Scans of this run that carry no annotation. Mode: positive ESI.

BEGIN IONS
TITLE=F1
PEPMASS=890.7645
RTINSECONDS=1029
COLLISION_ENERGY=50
767.4409 999
654.3585 902
553.3083 511
866.4968 450
768.4449 366
820.4850 353
655.3616 334
772.4235 332
813.4244 302
637.3364 287
467.1881 286
749.4395 280
554.3005 280
772.9285 256
END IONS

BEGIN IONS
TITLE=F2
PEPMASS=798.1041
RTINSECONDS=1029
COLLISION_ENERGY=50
767.4413 999
654.3593 730
471.2757 700
END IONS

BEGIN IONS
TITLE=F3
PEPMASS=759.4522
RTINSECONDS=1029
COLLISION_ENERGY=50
654.3613 999
757.9048 976
634.4224 816
439.6206 769
END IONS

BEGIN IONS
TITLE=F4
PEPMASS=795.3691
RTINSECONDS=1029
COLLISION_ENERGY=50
110.0708 999
711.6074 623
182.9461 599
138.5196 553
176.7163 510
END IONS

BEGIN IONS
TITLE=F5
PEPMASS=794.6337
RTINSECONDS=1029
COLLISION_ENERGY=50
110.0712 999
84.0812 509
172.0851 437
315.0863 405
190.8564 403
END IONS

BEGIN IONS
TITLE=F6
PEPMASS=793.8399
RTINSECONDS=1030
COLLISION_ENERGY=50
110.0713 999
427.6525 795
120.0803 670
304.0994 627
284.8578 549
318.2814 525
END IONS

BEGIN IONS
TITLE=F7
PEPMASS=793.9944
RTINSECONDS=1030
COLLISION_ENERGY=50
84.0807 999
186.8130 721
88.0592 668
240.7574 663
237.2364 617
END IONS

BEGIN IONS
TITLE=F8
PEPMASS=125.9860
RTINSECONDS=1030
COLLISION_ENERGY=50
84.9599 999
56.1254 872
97.0438 863
77.5798 853
72.8221 829
80.2665 743
END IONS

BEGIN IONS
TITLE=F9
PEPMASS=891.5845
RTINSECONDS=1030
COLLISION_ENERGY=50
767.4420 999
654.3569 776
553.3140 652
749.4490 496
750.4348 470
867.5181 454
655.3552 443
441.1942 441
768.4488 436
820.4834 433
656.3624 423
412.2191 390
400.1642 372
637.3316 359
END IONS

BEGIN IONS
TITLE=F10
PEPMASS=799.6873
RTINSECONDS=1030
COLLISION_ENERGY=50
796.4304 999
767.4489 859
654.3547 759
627.3268 671
656.3737 653
428.2432 516
END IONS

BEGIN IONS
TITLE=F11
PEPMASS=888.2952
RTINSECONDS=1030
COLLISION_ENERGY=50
110.0710 999
129.1028 441
120.0813 349
131.0076 126
118.0337 126
END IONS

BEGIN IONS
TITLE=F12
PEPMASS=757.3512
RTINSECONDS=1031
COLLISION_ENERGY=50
654.3608 999
553.3116 629
693.3738 423
655.3592 384
751.3917 317
467.1876 300
538.2377 288
441.2055 281
END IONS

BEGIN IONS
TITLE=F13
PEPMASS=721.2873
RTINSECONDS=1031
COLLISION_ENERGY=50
654.3538 999
END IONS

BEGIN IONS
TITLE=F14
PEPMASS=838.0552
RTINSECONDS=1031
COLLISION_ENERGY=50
110.0715 999
129.1029 405
551.6296 339
324.9971 326
END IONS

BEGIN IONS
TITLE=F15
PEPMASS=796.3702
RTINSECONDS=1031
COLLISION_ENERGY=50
654.3574 999
767.4507 857
550.3232 549
467.1847 545
END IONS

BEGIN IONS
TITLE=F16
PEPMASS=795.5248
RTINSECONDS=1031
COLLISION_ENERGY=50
110.0714 999
84.0806 490
129.1028 313
120.0808 308
632.4062 306
161.8208 261
END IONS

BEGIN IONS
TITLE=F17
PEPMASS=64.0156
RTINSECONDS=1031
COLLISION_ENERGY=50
55.5540 999
58.1552 954
END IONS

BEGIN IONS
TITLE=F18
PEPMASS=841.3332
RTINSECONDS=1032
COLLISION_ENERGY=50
654.3575 999
767.4409 897
553.3090 452
467.1855 394
768.4492 386
524.2477 323
749.4431 289
655.3605 280
637.3326 276
538.2260 269
656.3671 266
820.4842 261
772.4303 256
546.2602 250
END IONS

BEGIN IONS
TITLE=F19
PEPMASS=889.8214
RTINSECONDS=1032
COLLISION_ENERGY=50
654.3619 999
767.4421 868
772.4315 497
553.3135 490
866.4901 380
820.4958 373
452.4689 358
785.7862 354
436.7152 300
END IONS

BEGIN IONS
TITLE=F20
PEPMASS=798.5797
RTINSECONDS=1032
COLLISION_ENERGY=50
794.9536 999
645.3063 770
767.4473 673
479.4163 584
END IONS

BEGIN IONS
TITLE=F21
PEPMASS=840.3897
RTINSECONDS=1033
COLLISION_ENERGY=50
767.4397 999
END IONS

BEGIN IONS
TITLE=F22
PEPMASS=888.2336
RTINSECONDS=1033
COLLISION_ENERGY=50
110.0712 999
120.0808 417
129.1024 315
178.0138 178
END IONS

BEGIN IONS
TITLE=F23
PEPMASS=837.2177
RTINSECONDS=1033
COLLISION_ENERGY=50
110.0712 999
129.1021 501
120.0806 361
272.0087 179
END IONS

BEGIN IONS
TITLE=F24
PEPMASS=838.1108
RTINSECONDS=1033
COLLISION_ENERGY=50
110.0717 999
120.0810 416
475.5165 296
763.0945 285
483.8970 273
155.1987 272
END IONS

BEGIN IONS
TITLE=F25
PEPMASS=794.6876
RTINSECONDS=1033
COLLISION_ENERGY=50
110.0713 999
129.1017 721
91.6499 644
771.8555 618
89.7612 541
185.2946 534
END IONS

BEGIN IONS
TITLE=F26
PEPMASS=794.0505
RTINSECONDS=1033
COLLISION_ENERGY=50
110.0715 999
86.0963 554
170.5224 522
748.7312 499
277.5582 468
234.3551 444
END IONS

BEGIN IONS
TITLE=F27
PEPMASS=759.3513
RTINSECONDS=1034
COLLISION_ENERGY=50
759.3652 999
1193.6383 743
767.4376 709
886.4555 603
END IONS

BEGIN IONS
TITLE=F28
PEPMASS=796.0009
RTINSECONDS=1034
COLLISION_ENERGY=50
551.1397 999
551.3624 920
END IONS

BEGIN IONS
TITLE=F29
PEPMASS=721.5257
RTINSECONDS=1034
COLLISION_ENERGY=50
643.9445 999
END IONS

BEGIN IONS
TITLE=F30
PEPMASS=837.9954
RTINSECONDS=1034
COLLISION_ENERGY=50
110.0716 999
120.0805 411
160.0342 328
422.0982 326
129.1025 320
480.8724 314
820.9470 305
END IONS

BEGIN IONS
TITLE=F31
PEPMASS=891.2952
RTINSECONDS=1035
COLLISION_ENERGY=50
767.4403 999
654.3563 879
768.4448 427
655.3643 412
656.3698 381
467.1895 375
820.4886 358
637.3348 352
553.3090 336
693.3806 301
821.4814 298
866.5107 281
749.4443 271
772.4272 267
END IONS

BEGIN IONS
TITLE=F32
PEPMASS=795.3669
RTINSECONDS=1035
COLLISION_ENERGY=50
84.0809 999
86.0959 654
110.0712 615
572.9550 592
349.1493 572
601.7187 570
788.5148 517
342.2878 503
430.0132 471
196.1199 460
END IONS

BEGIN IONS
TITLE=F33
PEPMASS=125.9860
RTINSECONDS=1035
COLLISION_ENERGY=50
84.9600 999
63.0714 708
66.0638 667
END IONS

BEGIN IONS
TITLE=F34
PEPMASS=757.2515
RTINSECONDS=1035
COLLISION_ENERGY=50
654.3584 999
693.8875 478
655.3660 422
757.2557 417
750.4268 341
749.4303 316
467.1844 315
445.2108 303
603.8305 297
636.8485 282
637.3273 255
473.3535 253
592.3461 246
END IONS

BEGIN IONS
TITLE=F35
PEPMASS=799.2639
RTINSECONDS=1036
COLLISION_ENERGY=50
767.4376 999
654.3563 822
750.4357 798
693.3605 706
538.2188 591
524.2346 523
484.2800 506
END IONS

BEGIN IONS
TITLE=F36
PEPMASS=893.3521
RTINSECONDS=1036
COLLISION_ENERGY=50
767.4508 999
654.3563 871
779.4519 493
763.4234 493
400.1660 476
726.3936 472
554.2903 420
END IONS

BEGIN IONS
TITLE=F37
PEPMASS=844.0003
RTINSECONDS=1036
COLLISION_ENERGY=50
767.4446 999
654.3639 694
820.4780 561
840.4125 513
749.4469 483
655.3578 472
772.4197 466
831.4633 408
END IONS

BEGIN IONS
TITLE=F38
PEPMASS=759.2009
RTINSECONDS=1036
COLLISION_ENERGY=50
4861.3135 999
1198.2780 953
945.2073 879
2046.0197 855
1418.4122 768
END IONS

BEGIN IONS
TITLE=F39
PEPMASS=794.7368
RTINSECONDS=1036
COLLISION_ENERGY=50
110.0715 999
718.8477 777
229.1443 776
233.9478 757
316.9264 745
299.7798 731
749.1457 703
353.0069 686
END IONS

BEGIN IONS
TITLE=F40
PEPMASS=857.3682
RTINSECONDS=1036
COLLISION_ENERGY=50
476.1279 999
667.5785 924
END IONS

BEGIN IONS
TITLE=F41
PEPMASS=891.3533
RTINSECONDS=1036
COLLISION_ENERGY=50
767.4415 999
654.3564 949
768.4410 490
553.3091 479
637.3334 451
655.3615 392
467.1872 381
749.4402 372
554.2993 330
693.3842 325
656.3696 315
400.1624 315
820.4794 311
593.3307 288
END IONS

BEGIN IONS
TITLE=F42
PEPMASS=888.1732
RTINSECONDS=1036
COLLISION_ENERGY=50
3337.5278 999
980.3346 997
909.5063 888
END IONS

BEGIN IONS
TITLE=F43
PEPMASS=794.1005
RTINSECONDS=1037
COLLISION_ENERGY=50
110.0716 999
134.0609 584
625.5486 557
129.1964 504
202.6156 498
END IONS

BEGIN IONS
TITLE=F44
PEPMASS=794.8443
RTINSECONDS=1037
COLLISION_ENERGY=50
110.0712 999
228.4175 828
84.0807 723
120.0809 667
135.2625 564
END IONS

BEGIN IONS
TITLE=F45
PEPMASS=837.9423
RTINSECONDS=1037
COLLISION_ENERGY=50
110.0713 999
126.8195 649
671.3425 579
396.5096 568
END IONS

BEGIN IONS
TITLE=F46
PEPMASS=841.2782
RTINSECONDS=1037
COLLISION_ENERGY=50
654.3565 999
767.4438 944
553.3124 499
655.3632 361
467.1890 349
768.4421 342
749.4404 336
637.3315 325
693.3837 313
820.4818 290
772.4258 280
538.2277 265
484.2859 256
791.4133 230
END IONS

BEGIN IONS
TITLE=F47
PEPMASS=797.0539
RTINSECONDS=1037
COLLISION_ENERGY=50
767.4387 999
654.3551 955
553.3111 463
467.1887 403
466.2804 310
768.4380 310
749.4363 300
637.3318 255
538.2228 245
494.2674 241
750.4351 239
655.3635 226
693.3831 205
790.7380 203
END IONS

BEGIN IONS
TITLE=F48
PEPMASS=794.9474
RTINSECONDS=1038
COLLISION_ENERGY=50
84.0804 999
110.0715 629
228.4377 510
116.3825 507
228.4112 439
130.6139 417
463.0463 417
END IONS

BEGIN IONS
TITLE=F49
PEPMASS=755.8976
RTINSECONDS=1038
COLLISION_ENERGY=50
110.0716 999
198.5779 714
293.4257 667
555.7529 623
END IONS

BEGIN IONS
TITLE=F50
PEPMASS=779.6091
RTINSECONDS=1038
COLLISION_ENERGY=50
553.1530 999
670.9851 963
514.1320 927
END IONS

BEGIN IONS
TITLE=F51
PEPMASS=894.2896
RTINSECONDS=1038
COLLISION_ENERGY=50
821.4507 999
594.3010 970
425.2150 859
END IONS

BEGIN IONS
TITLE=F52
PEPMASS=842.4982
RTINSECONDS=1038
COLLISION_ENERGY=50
654.3588 999
767.4516 786
553.3063 500
END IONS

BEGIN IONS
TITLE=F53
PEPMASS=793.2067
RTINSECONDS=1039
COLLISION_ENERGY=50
228.4322 999
194.3912 683
149.6660 673
205.7358 660
545.9449 659
713.2584 626
209.5212 606
94.5909 597
97.7221 586
END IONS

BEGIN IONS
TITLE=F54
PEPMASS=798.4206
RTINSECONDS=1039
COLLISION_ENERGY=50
550.3223 999
690.7059 997
END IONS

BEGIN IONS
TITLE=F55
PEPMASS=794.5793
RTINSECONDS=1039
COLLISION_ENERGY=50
84.0806 999
394.1569 910
124.9987 811
416.2281 744
271.9912 728
266.7197 694
383.1888 692
215.1082 634
END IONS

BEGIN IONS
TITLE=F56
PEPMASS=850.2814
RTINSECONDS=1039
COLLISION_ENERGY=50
654.3565 999
END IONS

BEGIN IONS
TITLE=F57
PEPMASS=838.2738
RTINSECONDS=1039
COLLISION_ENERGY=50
110.0711 999
120.0812 779
129.1027 503
183.6235 491
251.5590 425
269.3573 407
END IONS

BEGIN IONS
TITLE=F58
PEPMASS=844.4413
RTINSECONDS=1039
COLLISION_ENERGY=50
767.4526 999
589.3512 799
821.4926 678
628.9114 609
END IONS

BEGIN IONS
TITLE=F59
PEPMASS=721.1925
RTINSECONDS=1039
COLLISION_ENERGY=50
1222.6930 999
3445.1956 984
1157.1860 976
3046.7551 916
END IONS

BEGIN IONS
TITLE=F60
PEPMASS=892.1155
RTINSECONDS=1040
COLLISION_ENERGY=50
767.4390 999
654.3599 856
772.4135 490
678.3730 470
412.2068 422
END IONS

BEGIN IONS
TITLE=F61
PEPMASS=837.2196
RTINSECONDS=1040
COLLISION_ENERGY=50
110.0714 999
315.3842 259
216.0967 231
559.2136 231
161.9239 220
END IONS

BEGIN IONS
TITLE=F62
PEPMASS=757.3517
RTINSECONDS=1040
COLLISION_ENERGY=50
654.3615 999
655.3583 755
467.1893 581
728.9018 453
413.2359 382
497.2127 337
446.2253 329
571.9846 324
END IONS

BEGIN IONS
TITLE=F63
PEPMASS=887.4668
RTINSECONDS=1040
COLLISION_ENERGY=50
906.9283 999
4949.2339 982
5409.8076 874
5026.8862 825
END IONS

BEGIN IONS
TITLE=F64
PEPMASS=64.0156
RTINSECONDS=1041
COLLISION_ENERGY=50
53.9951 999
45.3696 902
54.7089 874
45.8524 791
END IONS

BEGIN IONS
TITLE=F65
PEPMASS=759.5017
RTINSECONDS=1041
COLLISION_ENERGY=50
654.3563 999
END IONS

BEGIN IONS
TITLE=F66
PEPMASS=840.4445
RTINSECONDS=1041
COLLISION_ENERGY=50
767.4480 999
654.3561 620
553.3118 503
773.9404 361
481.2235 355
772.4177 318
607.3546 296
END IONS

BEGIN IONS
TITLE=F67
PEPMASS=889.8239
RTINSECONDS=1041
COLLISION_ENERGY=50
654.3582 999
767.4535 553
749.4293 543
768.4362 462
467.1887 419
519.3107 412
776.4537 405
END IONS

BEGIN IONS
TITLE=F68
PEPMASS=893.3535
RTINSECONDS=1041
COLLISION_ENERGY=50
767.4399 999
654.3589 925
553.3121 747
887.9418 655
425.2141 642
754.4021 542
417.2185 485
431.2478 471
627.8132 468
742.4035 450
END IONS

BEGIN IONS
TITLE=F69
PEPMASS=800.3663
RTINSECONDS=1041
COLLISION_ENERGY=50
652.0111 999
447.3148 804
END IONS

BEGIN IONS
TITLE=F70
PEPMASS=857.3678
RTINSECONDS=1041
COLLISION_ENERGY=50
467.7000 999
END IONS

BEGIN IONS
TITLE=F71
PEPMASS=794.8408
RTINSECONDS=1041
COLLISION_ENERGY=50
110.0713 999
97.3137 849
145.7247 834
276.1867 728
239.5425 720
END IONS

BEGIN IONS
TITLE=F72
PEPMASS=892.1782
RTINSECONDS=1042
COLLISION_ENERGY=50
767.4449 999
808.4105 841
END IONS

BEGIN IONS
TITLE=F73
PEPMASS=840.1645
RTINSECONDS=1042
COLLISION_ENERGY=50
413.6985 999
498.9182 864
END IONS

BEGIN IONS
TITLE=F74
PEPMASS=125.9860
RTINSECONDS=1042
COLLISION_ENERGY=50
84.9595 999
78.2650 716
70.2223 707
END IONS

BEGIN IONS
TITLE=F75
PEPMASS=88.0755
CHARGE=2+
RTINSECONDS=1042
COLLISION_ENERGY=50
88.0756 999
70.0650 624
43.0178 158
43.0543 104
116.2372 79
56.9022 74
92.2238 72
END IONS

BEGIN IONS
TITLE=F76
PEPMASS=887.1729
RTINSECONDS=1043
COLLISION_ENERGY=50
767.7839 999
END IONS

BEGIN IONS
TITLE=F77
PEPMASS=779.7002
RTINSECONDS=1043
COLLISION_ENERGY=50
570.6837 999
513.0293 998
532.2386 953
575.4251 950
581.1710 860
643.4128 843
466.8471 826
416.0527 823
405.5987 761
END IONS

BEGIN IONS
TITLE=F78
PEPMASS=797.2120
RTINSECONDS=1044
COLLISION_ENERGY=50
654.3544 999
767.4370 955
655.3586 450
772.4241 444
538.2217 403
637.3383 357
768.4389 329
467.1889 325
553.3080 323
693.3880 304
749.4434 284
772.9221 281
770.4269 274
728.9153 268
END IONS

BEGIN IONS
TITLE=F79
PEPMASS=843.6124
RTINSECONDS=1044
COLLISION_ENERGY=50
654.3607 999
END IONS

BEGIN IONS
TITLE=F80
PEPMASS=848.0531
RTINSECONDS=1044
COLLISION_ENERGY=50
432.7270 999
625.0544 971
769.1050 956
523.2396 935
400.7716 901
821.8160 888
576.7925 888
643.5714 873
542.1498 865
510.5995 839
667.0923 829
699.9623 816
540.4745 813
752.7490 812
END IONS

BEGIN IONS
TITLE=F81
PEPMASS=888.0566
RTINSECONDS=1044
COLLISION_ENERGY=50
110.0712 999
120.0816 498
742.1094 368
547.5218 364
END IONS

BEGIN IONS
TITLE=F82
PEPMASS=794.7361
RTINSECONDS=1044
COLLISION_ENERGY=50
742.5225 999
84.0804 978
406.6868 890
323.1720 832
144.0344 793
258.9908 705
177.1990 665
END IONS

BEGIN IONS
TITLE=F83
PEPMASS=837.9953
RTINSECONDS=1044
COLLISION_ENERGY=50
110.0714 999
104.4556 537
END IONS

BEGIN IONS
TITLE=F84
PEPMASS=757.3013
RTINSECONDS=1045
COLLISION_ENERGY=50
654.3596 999
693.3887 540
637.3302 425
466.2756 361
553.2964 359
677.8791 326
END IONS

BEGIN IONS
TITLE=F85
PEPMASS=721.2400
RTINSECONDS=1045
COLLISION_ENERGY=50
552.3429 999
END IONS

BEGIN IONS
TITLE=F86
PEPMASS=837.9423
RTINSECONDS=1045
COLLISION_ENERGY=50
191.8602 999
603.3093 865
772.0023 856
570.6533 757
END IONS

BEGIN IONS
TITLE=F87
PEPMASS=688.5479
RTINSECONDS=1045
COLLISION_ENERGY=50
4139.7808 999
3348.1392 826
2637.3816 789
END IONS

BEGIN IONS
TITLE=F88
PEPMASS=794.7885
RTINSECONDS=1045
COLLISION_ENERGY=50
228.4393 999
228.4137 959
429.6076 896
136.6701 870
123.0363 844
86.0964 829
91.2522 721
END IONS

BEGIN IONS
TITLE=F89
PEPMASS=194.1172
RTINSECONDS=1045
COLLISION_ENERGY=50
135.0440 999
194.1163 649
58.0652 407
107.0488 289
117.9996 114
END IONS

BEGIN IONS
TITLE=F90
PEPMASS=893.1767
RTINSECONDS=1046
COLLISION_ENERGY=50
654.3589 999
877.4587 685
767.4406 609
555.5298 436
END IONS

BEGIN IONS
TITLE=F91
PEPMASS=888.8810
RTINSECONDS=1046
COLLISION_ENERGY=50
110.0716 999
823.0738 335
218.2216 333
476.2348 294
536.3386 283
END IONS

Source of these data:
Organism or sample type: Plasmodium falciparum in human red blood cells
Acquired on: Thermo Orbitrap Exploris 240
Sample: material: red blood cells; strain: PfD7-GFP; dose: 41 µM; health: infected; time: 8 h; chromatography: HILIC; Atlantis Premier BEH Z-HILIC (100 x 2.1mm, 1.7um)
Title: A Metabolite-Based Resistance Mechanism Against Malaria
